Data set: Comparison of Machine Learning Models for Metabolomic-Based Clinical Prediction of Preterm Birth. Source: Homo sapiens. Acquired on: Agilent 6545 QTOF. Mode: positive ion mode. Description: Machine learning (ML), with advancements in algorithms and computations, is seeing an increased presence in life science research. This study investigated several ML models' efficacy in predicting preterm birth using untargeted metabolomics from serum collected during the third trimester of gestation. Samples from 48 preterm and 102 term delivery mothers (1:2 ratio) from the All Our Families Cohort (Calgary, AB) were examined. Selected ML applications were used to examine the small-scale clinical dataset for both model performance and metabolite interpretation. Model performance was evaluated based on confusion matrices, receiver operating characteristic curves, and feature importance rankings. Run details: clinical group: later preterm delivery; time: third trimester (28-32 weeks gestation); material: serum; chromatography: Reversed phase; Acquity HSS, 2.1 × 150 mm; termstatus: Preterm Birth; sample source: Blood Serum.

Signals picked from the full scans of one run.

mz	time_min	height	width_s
333.188	4.50	4.7e3	5
174.128	4.52	2.8e3	7
818.476	4.53	2.8e3	8
199.094	4.54	1.5e4	6
279.170	4.54	8.5e3	5
235.094	4.56	7.8e3	7
610.357	4.58	5.6e4	4
239.125	4.59	2.3e3	5
257.136	4.59	3.8e3	3
525.287	4.60	3.7e3	3
259.151	4.60	2.4e3	11
177.100	4.63	1.4e5	3
155.118	4.63	7.4e3	3
475.324	4.64	8.5e3	3
255.120	4.64	4.3e3	3
407.225	4.67	2.8e4	3
402.269	4.67	4.2e3	3
195.099	4.67	3.7e3	5
377.213	4.69	3.4e3	5
721.425	4.70	2.9e4	12
257.136	4.70	9.4e3	3
269.099	4.70	5.4e3	3
120.080	4.72	4.2e3	3
569.313	4.72	2.4e3	3
313.155	4.72	1.4e5	3
256.190	4.73	4.0e3	3
303.177	4.74	3.6e3	8
624.371	4.74	3.1e3	11
832.493	4.76	1.7e4	10
735.438	4.76	2.6e3	12
253.105	4.81	3.1e3	4
269.136	4.81	2.5e3	5
451.251	4.82	1.5e4	3
446.295	4.82	2.3e3	3
421.239	4.82	2.2e3	5
475.325	4.83	2.4e4	3
241.104	4.85	6.6e3	4
943.561	4.85	8.3e3	12
225.073	4.85	2.2e3	5
116.106	4.86	7.5e3	3
347.203	4.92	5.3e3	7
588.408	4.92	2.0e3	3
243.120	4.93	1.9e3	6
495.277	4.96	5.6e3	3
191.068	4.96	4.4e3	3
213.146	4.98	7.0e3	3
193.084	5.05	1.0e4	3
255.120	5.05	7.4e3	3
205.083	5.05	3.8e3	4
391.229	5.07	4.3e3	7
271.151	5.08	6.3e3	11
539.302	5.08	2.1e3	3
241.104	5.08	3.4e3	3
251.185	5.10	1.9e3	7
273.168	5.11	1.3e5	5
128.107	5.11	1.1e4	6
142.122	5.20	9.5e3	3
188.084	5.22	7.6e3	3
210.065	5.22	2.3e3	3
435.255	5.22	3.3e3	7
271.115	5.23	3.9e3	4
207.099	5.23	2.1e3	4
251.125	5.24	3.3e3	8
239.089	5.24	6.3e3	4
229.141	5.25	1.1e5	9
709.776	5.26	6.3e3	3
720.767	5.26	4.9e3	3
717.758	5.26	4.8e3	3
698.785	5.27	4.9e3	4
130.122	5.27	3.1e3	3
271.151	5.30	4.4e4	3
479.281	5.35	2.1e3	7
361.219	5.37	3.5e3	9
227.125	5.37	2.5e3	5
111.080	5.41	2.9e3	10
219.099	5.42	4.7e3	4
193.084	5.43	9.8e3	11
163.133	5.45	3.0e3	4
185.115	5.45	2.4e5	4
313.161	5.51	2.0e4	3
405.245	5.51	4.4e3	8
273.169	5.51	2.2e3	3
253.140	5.51	2.1e3	4
233.075	5.51	1.9e3	3
255.120	5.54	2.5e4	3
160.991	5.58	1.9e3	3
257.136	5.59	1.3e5	5
245.165	5.61	2.2e3	3
285.167	5.62	4.2e3	3
249.109	5.62	2.2e3	6
267.146	5.62	2.2e3	3
449.271	5.63	3.8e3	8
99.080	5.63	2.4e3	4
173.117	5.64	1.3e4	3
210.101	5.64	7.9e3	3
275.080	5.64	6.4e3	4
131.001	5.64	3.7e3	4
213.110	5.64	3.3e3	4
188.000	5.64	3.1e3	4
195.099	5.64	1.0e4	3
